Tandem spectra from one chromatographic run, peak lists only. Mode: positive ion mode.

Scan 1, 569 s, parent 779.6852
59.0635 12
221.0462 1
222.0488 1
473.3241 1
474.3358 2
490.3268 1
726.6163 1
744.6224 10
762.6297 1
779.6845 100

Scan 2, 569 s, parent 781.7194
59.0628 100
60.0674 14
60.0839 11
184.0735 14
223.0488 12
475.3307 17
476.3310 24
521.4507 21
541.4253 27
576.4928 10
598.4867 21
598.5386 19
721.4550 19
722.4808 57
722.5323 44
728.6141 11
746.6282 89
764.6221 26

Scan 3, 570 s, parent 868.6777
184.0695 7
545.4444 18
546.4498 28
547.4635 16
549.4806 10
551.5009 76
577.5175 100
579.5397 9
595.5334 6
783.5701 6
783.6124 8
808.5945 7
809.6622 6
810.6030 12
833.7618 15
851.6762 7
851.7167 7
851.7632 24

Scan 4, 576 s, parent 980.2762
221.0833 3
281.0503 7
291.2303 4
341.0167 3
355.0692 6
429.0877 10
503.1061 9
655.4905 6
963.7232 56
980.2726 100

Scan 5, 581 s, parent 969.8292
184.0728 13
622.4849 1
623.4865 2
624.4998 1
685.5613 2
713.5886 1
882.7230 4
934.7971 1
969.8268 100

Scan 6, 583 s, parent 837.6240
88.1131 84
89.1163 10
184.0712 6
549.4905 5
577.5162 16
578.5215 40
652.5350 8
654.6153 49
778.6032 100

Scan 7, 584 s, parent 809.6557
59.0630 5
60.0831 1
184.0711 5
185.0802 1
467.4115 2
521.4659 1
527.4117 1
549.4818 2
587.5037 1
609.4828 1
626.5262 1
626.5820 4
750.4879 1
750.5104 1
750.5688 5
771.6364 2
807.0544 1
809.6606 100

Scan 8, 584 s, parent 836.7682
88.1133 52
577.5158 11
836.7631 100

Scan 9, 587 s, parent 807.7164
59.0635 12
184.0714 2
734.5729 1
805.1151 1
807.7155 100

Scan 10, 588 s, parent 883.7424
59.0630 5
184.0729 1
561.4850 1
782.5768 1
796.6349 1
798.6641 12
883.7437 100

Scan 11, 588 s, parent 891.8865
88.1136 16
116.1439 66
117.1477 10
570.4409 9
577.4937 9
577.5157 12
578.5182 20
590.4891 11
592.4949 11
617.5096 10
618.5258 27
771.6279 11
804.6876 33
804.7921 8
831.6541 9
874.7393 11
874.7629 20
891.8840 100

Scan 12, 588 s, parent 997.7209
184.0761 5
221.0899 1
222.1436 1
372.1182 1
429.3709 10
445.3691 2
675.5145 1
693.4833 2
693.5013 2
797.6595 4
797.6749 2
798.6563 1
823.6793 3
824.6780 3
924.7537 1
962.8323 1
980.7542 1
997.7250 100

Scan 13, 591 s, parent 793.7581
263.2366 4
493.4242 6
494.4269 11
495.4398 62
496.4431 97
519.4399 55
520.4431 100
522.4583 5
547.4702 5
548.4734 12
550.4904 6
575.5021 38
576.5052 100
578.5206 6
604.5369 7
776.6804 5

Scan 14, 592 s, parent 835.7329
59.0635 5
88.1128 1
184.0722 8
652.5818 8
652.6088 3
715.4435 3
734.5598 10
734.5834 7
748.5762 2
748.6060 1
762.6007 5
776.5809 11
776.6148 6
800.8213 1
818.6797 1
818.7772 7
835.7408 100

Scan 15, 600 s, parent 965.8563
88.1131 100
89.1169 9
429.3762 28
445.3619 14
652.5428 8
878.7039 30
930.7956 7
948.7634 14

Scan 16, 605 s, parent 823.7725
521.4543 18
522.4581 62
523.4623 100
524.4662 80
525.4772 25
526.4800 16
548.4739 13
549.4767 27
550.4819 26
551.4935 8
552.4974 5
576.5040 11
577.5085 24
578.5119 23
604.5361 21
605.5386 50
606.5428 56
806.7144 10

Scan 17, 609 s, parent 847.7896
547.4711 40
548.4747 76
549.4871 52
550.4901 88
551.5020 19
552.5068 35
573.4868 52
574.4896 100
575.5023 19
576.5052 48
577.5190 4
578.5209 9
601.5178 30
602.5215 72
603.5334 15
604.5368 38
812.7192 9
830.7277 35

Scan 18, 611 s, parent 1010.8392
130.1584 11
429.3723 98
445.3662 25
713.6118 5
879.7310 5
928.7403 27
993.8606 4
993.9087 10
1010.8464 100

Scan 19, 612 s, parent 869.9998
88.1154 8
184.0750 14
548.4833 9
570.5571 9
573.4816 14
575.5026 5
576.5078 5
598.5876 7
782.5358 7
782.5663 100
852.7112 6
852.8267 13

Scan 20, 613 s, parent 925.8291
576.5042 19
577.5107 44
578.5178 76
579.5239 93
580.5272 59
599.5011 14
600.5065 26
601.5189 18
602.5210 33
625.5118 32
626.5190 47
627.5331 36
628.5355 65
650.5214 11
651.5220 28
652.5225 29
890.7629 10
908.7722 100

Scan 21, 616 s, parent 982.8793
100.1132 1
102.1281 21
982.8708 100

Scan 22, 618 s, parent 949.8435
311.2372 6
339.2895 6
602.5215 7
603.5341 63
604.5375 100
626.5224 6
627.5344 6
628.5378 11
648.5073 7
649.5193 19
650.5218 42
652.5374 7
932.7764 32

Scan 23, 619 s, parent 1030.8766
100.1134 6
603.5360 2
639.4965 3
661.4742 2
729.5949 2
821.4644 3
848.7861 3
851.5247 3
854.7202 2
863.5524 5
881.5646 5
929.7075 10
929.7604 4
935.5547 21
965.6045 4
995.6662 10
1012.9711 4
1030.8722 100

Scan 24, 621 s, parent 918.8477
88.1133 21
612.8831 8
613.8897 100
614.8940 68
918.8420 64

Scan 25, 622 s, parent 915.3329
609.8649 7
610.8713 63
611.8777 66
612.8839 47
613.8906 20
915.3301 100

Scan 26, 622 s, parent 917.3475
611.8787 22
612.8834 100
613.8896 74
614.8954 15
917.3419 94

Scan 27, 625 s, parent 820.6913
184.0742 6
519.4398 12
521.4543 100
523.4677 24
523.4903 6
547.4743 30
549.4896 8
575.5101 15
577.5336 8
603.5384 50
733.5569 5

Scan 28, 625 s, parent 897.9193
551.5011 38
552.5028 32
575.5067 32
576.5009 59
598.4923 32
598.5948 26
600.5133 53
601.5165 28
610.8829 22
611.8792 26
623.4966 30
624.5046 28
782.5575 42
810.5868 48
810.6089 50
879.7324 32
879.7838 24
880.7631 100

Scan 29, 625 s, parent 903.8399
578.5199 6
579.5233 7
580.5279 4
600.5056 5
601.5146 20
602.5203 61
603.5253 100
604.5305 99
605.5400 61
606.5434 49
629.5389 8
630.5439 8
868.7734 5
886.7845 41

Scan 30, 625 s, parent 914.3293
608.8609 4
609.8669 36
610.8722 40
611.8787 32
612.8851 18
613.8897 7
914.3256 100

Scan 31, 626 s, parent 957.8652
59.0631 1
74.0981 7
100.1133 2
626.5168 1
674.5186 1
675.5303 1
954.7708 1
957.8595 100

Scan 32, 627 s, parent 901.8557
339.2900 5
551.5025 5
552.5078 8
576.5073 4
577.5198 25
578.5236 41
599.5049 20
600.5073 38
601.5198 59
602.5220 100
603.5355 41
604.5378 75
605.5508 11
606.5542 23
627.5355 17
628.5388 40
866.7667 11
884.7795 60

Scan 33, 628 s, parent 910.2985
576.4855 4
578.5216 7
600.4872 7
601.5182 10
602.5217 14
603.5206 4
604.5378 13
605.8405 17
606.8536 14
607.8508 15
608.8594 7
608.8761 5
609.8624 14
610.8546 4
610.8856 6
627.5328 10
628.5357 6
910.3014 100

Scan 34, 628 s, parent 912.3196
589.5150 2
591.5340 17
599.5076 1
606.8574 3
607.8529 20
608.8615 22
609.8632 21
610.8732 12
611.8741 12
612.8863 5
613.5149 5
613.8948 4
614.6411 2
625.5372 2
894.8637 11
895.7733 5
909.8595 2
912.3174 100

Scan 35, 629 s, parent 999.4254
88.1138 18
89.1140 2
100.1158 3
102.1298 5
116.1431 9
184.0674 1
297.0917 2
372.1001 1
446.1132 2
696.5765 1
882.8665 1
999.4233 100

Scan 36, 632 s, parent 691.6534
369.3516 82
370.3553 100

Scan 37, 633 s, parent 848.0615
184.0719 15
548.4622 26
548.5709 47
549.4858 52
550.4765 61
551.4958 100
566.5927 11
573.4993 35
575.5150 31
576.5075 43
577.5268 11
579.5450 16
760.5762 20
760.5891 37
761.5750 37
761.6179 18
830.7997 19
830.8323 64

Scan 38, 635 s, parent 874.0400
184.0715 22
551.5032 30
574.4934 48
574.5798 48
574.5958 61
575.5052 100
576.5062 94
576.6048 21
577.5222 77
578.5353 32
599.5027 27
600.5118 79
600.5898 36
600.6129 27
758.5850 24
786.6121 81
856.7472 56
856.8458 45

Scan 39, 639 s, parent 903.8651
578.5220 5
601.5191 27
602.5228 53
603.5349 57
604.5375 100
605.5510 23
606.5534 47
630.5540 8
886.7946 17

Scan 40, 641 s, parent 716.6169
369.3511 100
370.3484 4
575.4954 4

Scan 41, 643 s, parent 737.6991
88.0748 5
88.1138 29
179.0034 10
184.0728 24
185.0728 11
369.3508 13
370.3463 5
432.2903 19
434.2485 6
439.3828 4
579.5384 93
671.5677 6
677.5019 10
684.5703 5
684.5891 5
702.5675 62
720.5863 11
737.7055 100

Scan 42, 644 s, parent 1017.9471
102.1296 12
157.0968 17
369.3489 100
647.5645 23
716.6302 15
737.7104 9
743.6512 14
744.6634 27
858.7637 10
883.7719 66
885.7570 16
935.8027 26
957.6785 11
957.7073 15
957.7620 21
959.7955 18
982.9547 17
1000.9223 13

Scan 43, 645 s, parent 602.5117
88.1136 52
416.2563 4
417.2679 7
602.5109 100

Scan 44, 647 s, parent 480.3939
88.1132 100
89.1161 26
90.1203 5
339.2874 19
372.9740 5
439.3147 4
445.3645 4
463.3425 4
480.3913 90

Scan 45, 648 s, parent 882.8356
551.5021 6
552.5048 19
553.5137 19
577.5164 27
578.5129 19
579.5250 83
580.5262 71
581.5317 87
582.5451 54
583.5469 33
599.4783 9
600.5041 9
605.5436 25
606.5554 21
607.5586 51
608.5609 100
609.5657 67
626.5237 9

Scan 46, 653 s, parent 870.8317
579.5341 2
580.5356 13
581.5392 34
582.5428 41
583.5458 29
783.5814 2
870.8254 100

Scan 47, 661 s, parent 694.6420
369.3518 15
579.5345 100
694.6487 6

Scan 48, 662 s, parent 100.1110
53.0402 5
55.0573 90
58.0698 8
59.0622 4
70.0664 6
83.0880 71
100.1137 100

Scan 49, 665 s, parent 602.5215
88.1128 66
602.5177 100

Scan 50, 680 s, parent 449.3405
59.0635 32
88.1125 4
350.3405 1
366.2024 2
368.3522 1
414.2895 2
449.3409 100

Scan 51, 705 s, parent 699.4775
522.1473 4
579.5339 70
595.1674 6
601.5151 100
639.1616 34

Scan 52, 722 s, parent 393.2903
71.0877 4
149.0231 74
150.0264 66
151.0280 42
167.0329 7
168.0365 8
169.0388 7
280.1613 4
281.1653 7
297.9147 4
332.9512 5
333.0199 5
393.2926 100

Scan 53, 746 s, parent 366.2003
88.1134 72
201.0466 13
279.0932 100
331.2447 4
366.1997 31

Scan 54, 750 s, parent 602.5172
88.1134 100
133.0871 6
416.2570 12
417.2575 18

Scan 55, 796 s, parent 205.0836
63.9306 9
78.9527 11
118.0858 11
119.9794 17
122.9422 31
124.0826 8
127.9558 47
128.9561 29
163.9676 100
169.9669 79
170.0893 13
170.1177 10
170.9675 53
186.9925 52
187.9937 41
188.0987 18
188.1353 8
205.0846 17

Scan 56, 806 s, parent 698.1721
521.1393 12
594.1683 19
638.1583 100
656.1710 8
698.1796 53

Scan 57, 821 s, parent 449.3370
59.0635 42
88.1123 2
366.2013 2
449.3394 100

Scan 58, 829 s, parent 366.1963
88.1131 60
201.0443 12
279.0932 100
331.2496 4
366.1993 33

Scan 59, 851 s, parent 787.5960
184.0729 26
185.0757 2
787.6066 100

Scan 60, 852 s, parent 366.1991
88.1134 73
201.0448 9
279.0928 100
331.2538 6
366.1996 33

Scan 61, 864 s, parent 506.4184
88.1127 17
116.1436 100
506.4205 41

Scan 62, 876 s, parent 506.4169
88.1132 22
116.1438 100
506.4208 40

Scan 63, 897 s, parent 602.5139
88.1132 40
416.2581 3
417.2584 3
602.5075 100

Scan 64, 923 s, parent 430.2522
88.1136 90
102.1291 38
165.0924 7
311.2979 5
325.9467 5
384.3330 18
413.3014 12
430.2562 100

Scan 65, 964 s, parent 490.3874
83.0866 3
88.1134 8
100.1131 49
391.2854 2
455.3433 3
473.3261 6
490.3894 100

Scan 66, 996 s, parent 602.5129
88.1132 42
416.2561 3
417.2577 6
602.5110 100

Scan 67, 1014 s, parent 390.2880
88.1131 76
102.1294 6
143.1563 7
263.2353 10
276.8931 16
294.9117 14
313.2745 8
346.0197 11
348.9906 16
349.0589 17
355.0694 22
355.2113 12
355.2522 26
355.2854 82
373.2025 12
373.2296 15
373.3158 62
390.2859 100

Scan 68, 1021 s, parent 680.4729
495.2655 18
551.3280 22
607.3896 30
663.4525 100
680.4808 22

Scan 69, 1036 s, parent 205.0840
78.9530 16
84.9964 11
118.0864 21
119.9790 20
122.9421 37
127.9560 80
128.9578 35
145.0210 10
145.0507 12
146.9122 12
163.9682 89
169.9661 100
170.0876 17
170.1159 14
170.9675 65
186.9923 76
187.9935 46
188.0975 21

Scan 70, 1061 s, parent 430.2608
88.1137 71
102.1284 35
384.3326 10
413.2170 4
413.3074 10
430.2577 100

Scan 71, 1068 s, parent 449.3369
59.0635 51
449.3392 100

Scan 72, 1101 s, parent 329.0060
98.9845 100
102.1289 7
162.9361 6
174.9933 31
176.9878 24
186.1129 5
250.9967 12
251.0090 6
252.9998 35
270.1459 11
294.2063 7
311.1960 5
312.1866 8
329.0041 98

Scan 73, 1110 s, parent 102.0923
58.0685 12
60.0476 100
60.0842 22
74.0987 9
102.0918 37

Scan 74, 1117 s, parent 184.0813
82.9994 100
84.0821 15
101.0084 49
101.1082 31
101.9495 6
124.0248 57
125.1071 4
143.0185 15
143.0546 39
184.0815 25

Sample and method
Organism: Homo sapiens
Sample: material: postmortem serum; clinical group: Sudden Infant Death Syndrome; method: positive mode
Title: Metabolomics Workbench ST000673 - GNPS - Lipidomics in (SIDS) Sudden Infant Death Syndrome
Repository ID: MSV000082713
